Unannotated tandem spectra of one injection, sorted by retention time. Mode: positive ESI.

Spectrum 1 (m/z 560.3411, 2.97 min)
strong (>30%): 89.0545 124.0802 133.0848 177.1084 221.1369 337.1064 349.1653 351.1807
medium (5-30%): 146.0912 350.1314

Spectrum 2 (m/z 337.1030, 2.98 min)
strong (>30%): 337.1046
medium (5-30%): 335.1834
weak (<5%): 153.1272 181.0487 194.9722 195.1023 200.0870 246.0664 247.1297 335.2252

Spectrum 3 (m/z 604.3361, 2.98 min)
strong (>30%): 604.3348
weak (<5%): 177.1092 254.1384 337.1010 351.1749 593.3454 601.3260 601.8135 601.8555 602.3567

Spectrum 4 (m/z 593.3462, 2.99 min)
strong (>30%): 89.0543 133.0803 144.0749 177.1100 188.1028 210.1112 232.1274 593.3431
medium (5-30%): 166.0887 276.1528

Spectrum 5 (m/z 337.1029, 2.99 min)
strong (>30%): 335.1828 337.1040
weak (<5%): 105.0331 147.0986 155.1048 181.0489 191.1093 245.0751 277.0975 321.1639

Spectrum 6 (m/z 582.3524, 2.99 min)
strong (>30%): 89.0547 133.0813 177.1104 199.1250 243.1458 579.3221
medium (5-30%): 87.0388 155.1004 221.1364 580.3481

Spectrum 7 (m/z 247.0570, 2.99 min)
strong (>30%): 247.0556
medium (5-30%): 147.0206 149.0565 154.0425 169.0566 195.0857 200.0670 206.9986 207.1065 210.1039

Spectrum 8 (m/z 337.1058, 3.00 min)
strong (>30%): 337.1046
medium (5-30%): 335.1813
weak (<5%): 100.0443 175.1167 178.0636 235.0537 240.9533 258.1109 263.0053 316.1496

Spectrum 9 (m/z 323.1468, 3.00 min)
strong (>30%): 323.1484
medium (5-30%): 143.0885 181.0788 201.0503 242.1777 248.0849 273.1776 307.1287 321.1689
weak (<5%): 121.0947

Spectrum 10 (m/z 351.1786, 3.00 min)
strong (>30%): 235.0941 351.1780
medium (5-30%): 236.0990 265.1086 277.1041 293.1306 294.1443 333.2035 349.1595 349.1967

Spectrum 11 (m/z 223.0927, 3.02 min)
strong (>30%): 223.0936
medium (5-30%): 83.0068 124.9899 133.0933 136.0744 141.9317 176.1009 204.0500 210.0926 220.8811

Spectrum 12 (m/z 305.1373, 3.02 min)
strong (>30%): 305.1367
medium (5-30%): 141.0855
weak (<5%): 191.0892 205.0755 229.1315 252.1106 254.1350 275.0600 284.0433 286.0878

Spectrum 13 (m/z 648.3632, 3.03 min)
strong (>30%): 337.1036 648.3659
medium (5-30%): 89.0548 133.0823 221.1350 277.1034 305.1363 335.1888 338.1047 443.1940

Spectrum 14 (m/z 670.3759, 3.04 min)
strong (>30%): 670.3754
medium (5-30%): 89.0547 124.0760 133.0848 177.1091 276.1566 659.3893 667.3611 667.9028 668.4007

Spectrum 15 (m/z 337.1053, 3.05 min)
strong (>30%): 337.1050
medium (5-30%): 335.1835
weak (<5%): 166.9773 169.0483 175.1511 207.1293 241.1069 307.1013 320.1447 335.1421

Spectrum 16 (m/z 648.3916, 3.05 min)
strong (>30%): 337.1047
medium (5-30%): 83.0443 133.0817 149.0432 221.1420 335.1836 338.1039 642.2208
weak (<5%): 89.0551 353.1987

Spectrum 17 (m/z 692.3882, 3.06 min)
strong (>30%): 692.3855
medium (5-30%): 81.0278 133.0831 177.1114 199.1251 221.1373 337.1073 347.1852 349.1757 395.2378

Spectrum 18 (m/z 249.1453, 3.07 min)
strong (>30%): 249.1443
medium (5-30%): 177.0595 179.0621 193.0962 200.1029 209.0994 214.0289 230.9279 237.1174 238.0583

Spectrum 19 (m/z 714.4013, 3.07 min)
strong (>30%): 133.0836 177.1070 714.4029
medium (5-30%): 89.0532 221.1504 365.1310 704.3637 711.4155 711.9057 712.3875

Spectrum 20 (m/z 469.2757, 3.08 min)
strong (>30%): 467.2256 467.2602
medium (5-30%): 89.0541 155.1004 166.0895 193.0837 261.1164 275.1071 453.2234 466.2448

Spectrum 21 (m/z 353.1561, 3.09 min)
strong (>30%): 351.1794 351.2164 353.1573
medium (5-30%): 149.0588 223.1313 229.0592 243.0944 277.1503 288.1108 351.1056

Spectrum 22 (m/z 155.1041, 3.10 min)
strong (>30%): 95.0801 137.0950 155.1034
medium (5-30%): 81.0324 97.9847 99.0784 109.0967 119.0554 119.0793 152.0681

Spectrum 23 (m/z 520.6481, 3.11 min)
strong (>30%): 89.0551 124.0775 133.0822 146.0939 155.0972 177.1100
medium (5-30%): 80.0476 102.0625 199.1215 221.1383

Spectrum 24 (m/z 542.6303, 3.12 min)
strong (>30%): 133.0817 177.1113 337.1024 540.6256 542.6326
medium (5-30%): 89.0542 144.0753 233.0767 539.2853 540.9553

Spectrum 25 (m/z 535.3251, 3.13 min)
strong (>30%): 89.0548 102.0635 124.0760 133.0824 155.0984 177.1111 221.1390 533.2867
medium (5-30%): 144.0743 199.1246

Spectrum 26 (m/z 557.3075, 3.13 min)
strong (>30%): 89.0550 133.0854 146.0915 210.1165 557.3077
medium (5-30%): 102.0630 166.0911 188.1042 254.1428 555.2874

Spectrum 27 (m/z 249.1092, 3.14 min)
strong (>30%): 249.1093
weak (<5%): 152.0642 165.0828 166.0306 170.0722 175.0861 180.0771 191.0268 199.0533 227.0397

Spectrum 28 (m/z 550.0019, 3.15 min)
strong (>30%): 133.0837 177.1107 337.1041
medium (5-30%): 80.0491 89.0550 155.0957 199.1203 221.1349 233.0726 338.1106

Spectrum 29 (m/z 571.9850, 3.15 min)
strong (>30%): 89.0566 133.0829 144.0744 177.1074 365.1378 571.9854
medium (5-30%): 232.1272 349.1960 569.3158 570.3178

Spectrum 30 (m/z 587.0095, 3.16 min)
strong (>30%): 89.0552 102.0636 133.0835 166.0872 177.1115 188.0982 584.6475
medium (5-30%): 80.0481 155.0984 221.1373

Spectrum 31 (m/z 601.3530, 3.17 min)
strong (>30%): 89.0553 133.0837 144.0738 155.0944 166.0885 177.1124
medium (5-30%): 199.1281 221.1383 243.1511 599.3363

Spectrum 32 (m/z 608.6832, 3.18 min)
strong (>30%): 89.0551 133.0840 155.0962 177.1097 221.1378
medium (5-30%): 124.0771 144.0737 146.0918 188.1013 243.1507

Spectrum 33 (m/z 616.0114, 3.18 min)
strong (>30%): 133.0819 616.0084
medium (5-30%): 89.0552 144.0742 166.0881 177.1075 199.1246 337.1025 614.0055 614.3467

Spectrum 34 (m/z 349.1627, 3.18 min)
strong (>30%): 349.1629
medium (5-30%): 123.0765 125.0600 178.9947 213.0924 227.1357 347.1194 347.1816
weak (<5%): 207.0977 289.1900

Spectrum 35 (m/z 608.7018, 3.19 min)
strong (>30%): 89.0567 124.0778 133.0825 155.0947 177.1116 221.1354 337.1069
medium (5-30%): 87.0375 102.0640 175.0921

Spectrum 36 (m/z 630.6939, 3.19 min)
strong (>30%): 87.0382 133.0831 177.1074 221.1362 232.1260 243.1397 337.1038 629.0211
medium (5-30%): 89.0564 146.0906

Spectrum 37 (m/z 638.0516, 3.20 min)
strong (>30%): 89.0540 133.0831 177.1103 221.1382
medium (5-30%): 144.0772 155.0963 188.1073 199.1249 554.7011 635.3555

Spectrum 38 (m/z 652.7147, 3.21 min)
strong (>30%): 337.1055
medium (5-30%): 89.0543 124.0779 133.0841 146.0927 177.1097 199.1221 221.1354 338.1094
weak (<5%): 335.1791

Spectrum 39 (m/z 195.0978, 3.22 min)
strong (>30%): 195.0968
medium (5-30%): 133.0840 135.0486 154.9622 155.1036 171.0544 174.0701 182.0893 184.9955 187.0230

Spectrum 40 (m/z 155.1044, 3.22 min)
strong (>30%): 137.0907 155.1058
medium (5-30%): 85.0225 95.0448 95.0812 96.0835 109.0966 119.0802 127.1074 131.9688

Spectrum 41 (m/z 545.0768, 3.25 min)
strong (>30%): 89.0548 124.0772 133.0838 146.0931 155.0977 177.1112 199.1268 337.1043
medium (5-30%): 188.1020 543.2986

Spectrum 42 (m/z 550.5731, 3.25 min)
strong (>30%): 89.0522 102.0635 133.0820 166.0874 221.1354 337.1064 338.1052
medium (5-30%): 177.1064 339.1142 548.2979

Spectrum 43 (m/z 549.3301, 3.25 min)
strong (>30%): 133.0829 337.1054
medium (5-30%): 89.0540 144.0737 166.0875 177.1111 210.1168 233.0817 254.1413 338.1104

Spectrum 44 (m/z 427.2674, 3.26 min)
strong (>30%): 427.2654
medium (5-30%): 163.1060 270.1100 339.2009 425.2416
weak (<5%): 114.0954 141.0880 153.0906 271.1363 425.1677

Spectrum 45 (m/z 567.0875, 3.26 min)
strong (>30%): 80.0475 89.0546 124.0760 133.0828 155.0965 168.1052 177.1071 337.1034 565.3090 565.3697

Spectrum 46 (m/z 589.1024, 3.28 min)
strong (>30%): 89.0547 124.0776 133.0814 177.1123 221.1409
medium (5-30%): 102.0612 146.0908 155.0944 175.0935 210.1196

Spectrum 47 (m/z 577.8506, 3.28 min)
strong (>30%): 89.0556 102.0625 133.0839 177.1127 337.1021 365.1389
medium (5-30%): 146.0915 155.1003 265.1656 366.1414

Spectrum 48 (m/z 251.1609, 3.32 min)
strong (>30%): 251.1598
medium (5-30%): 120.0793 133.1128 151.1334 158.1256 191.1035 234.1566
weak (<5%): 121.0685 136.0724 151.0584

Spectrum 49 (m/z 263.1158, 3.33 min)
strong (>30%): 261.1096
medium (5-30%): 263.1157
weak (<5%): 97.0571 139.0417 167.0682 212.9826 218.1572 241.0952 243.0860 247.1338

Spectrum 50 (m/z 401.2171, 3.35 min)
strong (>30%): 217.1452 245.1417 401.2202
medium (5-30%): 115.9579 171.0998 189.1111 227.1237 387.2359 399.2042 399.3088

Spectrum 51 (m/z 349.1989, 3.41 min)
strong (>30%): 349.1990
medium (5-30%): 347.1456
weak (<5%): 95.0784 133.0962 205.1346 238.0860 277.2151 291.1664 293.1872 295.2206

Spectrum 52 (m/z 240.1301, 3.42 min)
strong (>30%): 163.0732
medium (5-30%): 105.0292 117.0873 164.0764
weak (<5%): 106.0331 118.0908 123.0396

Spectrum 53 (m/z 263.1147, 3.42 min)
strong (>30%): 261.1094 263.1138
weak (<5%): 105.0290 253.0136

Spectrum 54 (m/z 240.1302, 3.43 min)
strong (>30%): 163.0732
medium (5-30%): 105.0295 117.0870 164.0777
weak (<5%): 99.0740 106.0334 123.0413

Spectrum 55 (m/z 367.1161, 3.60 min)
strong (>30%): 365.1340
medium (5-30%): 265.0785 365.1897 367.1214
weak (<5%): 149.0985 180.9830 237.0473 247.0964 323.0965 365.0759

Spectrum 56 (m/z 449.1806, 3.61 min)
strong (>30%): 449.1786
medium (5-30%): 241.1458 245.1366 411.2361 429.2464 447.2409
weak (<5%): 227.1250 249.1449 251.1238 333.0934

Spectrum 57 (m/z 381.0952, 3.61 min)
strong (>30%): 233.0752 381.0950
medium (5-30%): 149.0568 183.1185 206.1011 275.0754 305.1529 333.2037 363.2103 379.2089

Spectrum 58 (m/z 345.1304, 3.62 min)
strong (>30%): 163.0723 345.1340
medium (5-30%): 105.0304 106.0351 164.0793 226.2183 227.2186 245.0725 263.1970 343.1818

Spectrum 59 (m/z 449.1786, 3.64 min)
strong (>30%): 449.1775
medium (5-30%): 149.0555 447.2479 447.2698
weak (<5%): 89.0537 183.0992 237.0745 333.1165 385.2414 394.0919

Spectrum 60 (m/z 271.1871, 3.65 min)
strong (>30%): 271.1884
medium (5-30%): 96.0881 140.1040 155.1045 186.0894 193.1161 195.1410 203.2392 235.1706 252.1988

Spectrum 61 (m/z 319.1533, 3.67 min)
strong (>30%): 319.1515
medium (5-30%): 95.0820 155.1050 166.0959 197.1148 198.0959 222.0961 279.0644 302.2480 308.0044

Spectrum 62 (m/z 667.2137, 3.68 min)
strong (>30%): 337.1061 353.1001
medium (5-30%): 338.1032 354.0997
weak (<5%): 95.0815 225.1573 351.2122 365.1395 665.3391 665.4326

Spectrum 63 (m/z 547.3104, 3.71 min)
strong (>30%): 337.1040
medium (5-30%): 227.1280 338.1028 355.2046 373.2257 511.2929 529.3072 530.3066 545.2648 545.3394

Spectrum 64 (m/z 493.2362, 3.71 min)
strong (>30%): 493.2389
medium (5-30%): 491.2359 491.2615
weak (<5%): 143.1035 209.1194 283.0268 287.1687 336.1307 490.2934 491.3051

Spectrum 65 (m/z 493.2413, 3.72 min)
strong (>30%): 493.2437
medium (5-30%): 127.1062 191.1366 202.1014 289.1375 289.1853 339.6944 490.2646 491.1848 491.2646

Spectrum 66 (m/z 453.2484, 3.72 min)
strong (>30%): 453.2452
medium (5-30%): 153.1194 228.1264 235.1123 280.1219 289.1346 293.1703 353.1947 451.2344 451.2729

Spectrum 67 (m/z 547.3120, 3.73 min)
strong (>30%): 337.1066 545.3537
medium (5-30%): 171.0987 227.1285 233.0779 359.2069 369.2330 545.2703 545.3124 547.3167

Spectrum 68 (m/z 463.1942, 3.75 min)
strong (>30%): 463.1935
medium (5-30%): 195.0962 255.1498 297.2155 461.2769
weak (<5%): 249.1409 249.1812 267.1635 443.2697 461.2210

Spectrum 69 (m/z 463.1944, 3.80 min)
strong (>30%): 463.1941
medium (5-30%): 347.1121 461.2654
weak (<5%): 149.0573 200.1085 209.1554 262.2471 275.1178 460.3246 461.2119

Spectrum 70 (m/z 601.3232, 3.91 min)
strong (>30%): 598.3300
medium (5-30%): 117.0857 175.1308 227.1268 365.1421 410.2201 413.2122 565.3170 583.3105 599.3348

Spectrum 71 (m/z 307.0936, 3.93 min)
strong (>30%): 307.0928
weak (<5%): 79.0466 153.1307 227.1311 229.0985 245.0718 263.0788 291.1497 291.1999 305.1595

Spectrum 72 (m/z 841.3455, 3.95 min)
strong (>30%): 841.3450
medium (5-30%): 721.3007 781.3239 782.3253
weak (<5%): 295.1029 542.2437 661.2888 722.3071 783.3170 839.4531

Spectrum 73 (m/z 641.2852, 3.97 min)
strong (>30%): 453.1797 641.2872
medium (5-30%): 177.1111 227.1244 245.0686 337.1071 471.1941 486.3230 638.3448 639.3253

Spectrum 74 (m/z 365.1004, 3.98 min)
strong (>30%): 365.1002
medium (5-30%): 180.9908 363.2146
weak (<5%): 134.0935 198.9959 237.0455 241.1500 319.1433 347.2553 363.1729

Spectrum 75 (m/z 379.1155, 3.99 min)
strong (>30%): 379.1164
medium (5-30%): 123.0559 125.0920 165.0856 168.1367 241.1073 258.1174 296.1843 311.2348 377.2315

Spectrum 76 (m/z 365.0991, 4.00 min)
strong (>30%): 365.0952
medium (5-30%): 163.0704 180.9865 198.9836 237.0559 255.0578 259.0544 311.1312 350.2359 363.2141

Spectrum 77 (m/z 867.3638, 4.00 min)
strong (>30%): 867.3644
medium (5-30%): 365.1989 437.1894 527.1711 627.2800 747.3304 807.3447 808.3414 809.3502 864.5518

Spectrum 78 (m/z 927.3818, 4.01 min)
strong (>30%): 927.3814
medium (5-30%): 807.3370 867.3623 868.3691
weak (<5%): 247.1489 567.2758 687.2947 869.3748 925.3683 925.5508

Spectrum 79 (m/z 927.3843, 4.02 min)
strong (>30%): 927.3821
medium (5-30%): 867.3568
weak (<5%): 567.2509 627.2784 747.3076 807.3314 808.3406 809.3508 868.3690 869.3765

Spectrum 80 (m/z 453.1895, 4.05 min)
strong (>30%): 453.1870
medium (5-30%): 451.2673
weak (<5%): 113.1276 125.0955 149.0582 205.1223 205.1550 231.1466 334.2019 398.1380

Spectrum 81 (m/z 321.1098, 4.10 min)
strong (>30%): 321.1103
medium (5-30%): 89.0213 112.1159 151.1017 211.0944 220.1398 262.0277 263.0696 319.1546 319.2287

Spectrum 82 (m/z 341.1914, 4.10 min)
strong (>30%): 341.1919
medium (5-30%): 105.0279 155.1038 163.0740 197.0829 269.1388 339.1145 339.2493
weak (<5%): 161.1256 262.0862

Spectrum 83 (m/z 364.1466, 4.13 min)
strong (>30%): 341.1310 362.2031
medium (5-30%): 113.9588 141.0908 189.1115 211.9274 249.1094 298.0503 303.8277 321.1482

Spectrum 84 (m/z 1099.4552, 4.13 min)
strong (>30%): 1099.4573
medium (5-30%): 1039.4316 1040.4398
weak (<5%): 289.0788 333.1948 417.2461 739.3154 799.3403 1039.3539 1095.4954

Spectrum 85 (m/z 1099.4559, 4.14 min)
strong (>30%): 1099.4579
medium (5-30%): 1039.4355
weak (<5%): 620.2909 785.3909 860.3703 881.2451 979.4134 1040.4396 1040.5002 1041.4421

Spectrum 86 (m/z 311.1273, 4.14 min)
strong (>30%): 149.0574
medium (5-30%): 123.0827 142.9371 155.1040 247.0831 252.1925 271.0360 277.2113 290.1284 293.2135

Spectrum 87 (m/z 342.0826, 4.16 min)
strong (>30%): 105.0294 149.0570 283.0258
medium (5-30%): 150.0611 163.0747 238.9992 265.0139 284.0306 285.0265 342.0827

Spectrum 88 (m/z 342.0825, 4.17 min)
strong (>30%): 105.0291 149.0571 283.0251
medium (5-30%): 150.0601 238.9985 265.0139 267.0164 281.0294 284.0262 285.0261

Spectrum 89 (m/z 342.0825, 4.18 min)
strong (>30%): 105.0291 149.0571 283.0259
medium (5-30%): 150.0630 163.0749 239.0011 265.0122 284.0262 285.0278 342.0828

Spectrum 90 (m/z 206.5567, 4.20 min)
strong (>30%): 105.0289
medium (5-30%): 81.0278 106.0340 195.0488 197.0078 204.0525 204.1272
weak (<5%): 81.0620 194.9705 199.9915

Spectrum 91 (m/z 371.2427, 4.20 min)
strong (>30%): 371.2428
medium (5-30%): 105.0316 125.0919 127.1086 149.0569 171.0947 189.1118 228.1363 245.0592 293.2151

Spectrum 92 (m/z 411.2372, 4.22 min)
strong (>30%): 411.2348
medium (5-30%): 123.1105 177.0865 234.0891 243.1459 264.0807 366.2423 395.3326 409.2117 409.2478

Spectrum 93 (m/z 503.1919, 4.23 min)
strong (>30%): 149.0568
medium (5-30%): 150.0593 193.0834 293.1007 337.1263 501.3472
weak (<5%): 81.0306 105.0295 163.0714 501.2972

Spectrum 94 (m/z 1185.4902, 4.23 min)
strong (>30%): 1185.4935
medium (5-30%): 1125.4750
weak (<5%): 563.2950 945.4181 946.4000 1005.4189 1006.4205 1065.4474 1126.4788 1127.4668

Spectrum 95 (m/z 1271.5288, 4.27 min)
strong (>30%): 1271.5300
medium (5-30%): 1211.5161
weak (<5%): 1031.4453 1092.4479 1151.4813 1152.4775 1212.4613 1212.4948 1213.5145 1235.8392

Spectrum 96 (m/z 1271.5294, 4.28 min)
strong (>30%): 1271.5259
medium (5-30%): 1151.4976 1211.5250
weak (<5%): 529.3102 1091.4604 1152.4857 1153.4896 1212.5155 1269.5624 1269.7051

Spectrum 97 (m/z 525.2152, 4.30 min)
strong (>30%): 525.2097
medium (5-30%): 143.1029 261.1004 409.1165 523.3143
weak (<5%): 175.1488 177.1142 219.1197 327.1879 522.3207

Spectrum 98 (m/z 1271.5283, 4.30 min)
strong (>30%): 1271.5277
medium (5-30%): 1151.4941 1211.5149
weak (<5%): 675.4070 1091.4572 1092.4698 1212.5177 1213.5016 1215.5371 1250.2317

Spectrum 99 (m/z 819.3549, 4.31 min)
strong (>30%): 759.3357 819.3461
medium (5-30%): 183.1171 195.1002 223.1190 434.1779 519.2515 815.4772 817.4194 817.5190

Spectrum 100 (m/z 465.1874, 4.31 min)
strong (>30%): 465.1848
medium (5-30%): 296.2643 301.0518 338.3025 349.6733 421.8406 449.2852 462.2916 463.2674 463.3045

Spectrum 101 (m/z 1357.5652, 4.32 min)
strong (>30%): 1357.5680
medium (5-30%): 1297.5400
weak (<5%): 1118.4818 1177.4779 1177.5303 1237.5227 1238.5291 1298.5581 1299.5348 1354.7671

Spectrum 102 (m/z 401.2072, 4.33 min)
strong (>30%): 401.2061
medium (5-30%): 329.2014 345.1357 399.2237
weak (<5%): 133.9640 163.0722 370.0019 385.2772 399.0706 399.3210

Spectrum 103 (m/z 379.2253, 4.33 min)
strong (>30%): 175.0119 193.0234 323.1610
medium (5-30%): 133.0796 149.0568 249.0890 250.0918 250.9575 305.1541 377.2278

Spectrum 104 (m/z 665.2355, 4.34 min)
strong (>30%): 337.1039 351.1194
medium (5-30%): 338.1077 352.1222
weak (<5%): 338.2609 339.1120 353.1523 493.2218 663.3116 663.4203

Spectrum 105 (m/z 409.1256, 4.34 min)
strong (>30%): 409.1254
medium (5-30%): 153.0624 170.1168 233.1309 241.1148 245.1001 266.1272 306.1400 377.9398 407.1514

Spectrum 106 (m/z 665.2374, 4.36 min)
strong (>30%): 337.1043 351.1194 352.1247
medium (5-30%): 338.1066 663.4195
weak (<5%): 333.2056 334.2012 335.1273 353.1275 663.3361

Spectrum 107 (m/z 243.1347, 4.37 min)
strong (>30%): 243.1334
medium (5-30%): 99.0735 132.9679 159.9642 185.9879 190.9923 224.1167 227.1657

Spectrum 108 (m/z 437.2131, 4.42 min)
strong (>30%): 437.2162
medium (5-30%): 135.0775 177.1097 195.1350 225.0358 265.1053 324.1811 339.9828 435.2757 435.3646

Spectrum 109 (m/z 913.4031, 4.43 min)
strong (>30%): 913.3983
medium (5-30%): 175.1095 415.2037 475.2244 703.3592 753.2507 765.3719 853.4137 909.5143 909.9661

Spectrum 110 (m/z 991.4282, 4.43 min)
strong (>30%): 991.4260
medium (5-30%): 305.2186 357.1469 415.2320 423.1661 678.3276 693.3212 703.2824 932.4144 987.5767

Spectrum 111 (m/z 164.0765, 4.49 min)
strong (>30%): 105.0287 164.0795
medium (5-30%): 106.0329
weak (<5%): 81.0252 95.0431 95.0642 106.0161

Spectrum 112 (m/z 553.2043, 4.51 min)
strong (>30%): 553.2037
medium (5-30%): 333.0947 551.3175 551.5668
weak (<5%): 133.0833 149.0593 334.0996 550.3265 550.3734 551.6609

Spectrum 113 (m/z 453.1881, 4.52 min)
strong (>30%): 453.1895
medium (5-30%): 451.2680
weak (<5%): 89.0535 107.0817 135.0798 219.1235 235.2026 283.1623 309.7268 322.1793

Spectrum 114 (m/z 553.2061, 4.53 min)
strong (>30%): 553.2051
medium (5-30%): 551.3210 551.6583
weak (<5%): 133.0827 333.0947 388.3047 431.1669 550.3142 551.2324 551.5724

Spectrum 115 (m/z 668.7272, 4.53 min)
strong (>30%): 668.7251
medium (5-30%): 177.1113 666.7198 667.0582
weak (<5%): 89.0551 133.0821 188.1029 407.2027 661.7244 666.4401

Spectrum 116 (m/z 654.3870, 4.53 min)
strong (>30%): 654.3831
medium (5-30%): 89.0554 133.0823 166.0888 335.1650 353.1779 652.0427 652.3887 652.7260
weak (<5%): 365.1397

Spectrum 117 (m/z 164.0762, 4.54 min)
strong (>30%): 105.0291 164.0764
medium (5-30%): 106.0319
weak (<5%): 91.0493

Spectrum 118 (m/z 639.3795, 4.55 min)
strong (>30%): 637.7072 639.3739
medium (5-30%): 89.0549 133.0833 163.0732 177.1095 232.1265 636.4401 637.3691 637.4422

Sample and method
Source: Homo sapiens
MS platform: maXis
Study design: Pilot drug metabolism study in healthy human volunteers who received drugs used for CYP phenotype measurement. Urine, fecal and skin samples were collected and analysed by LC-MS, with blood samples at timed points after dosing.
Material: skin
Clinical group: healthy
Study: DrugMetabolism
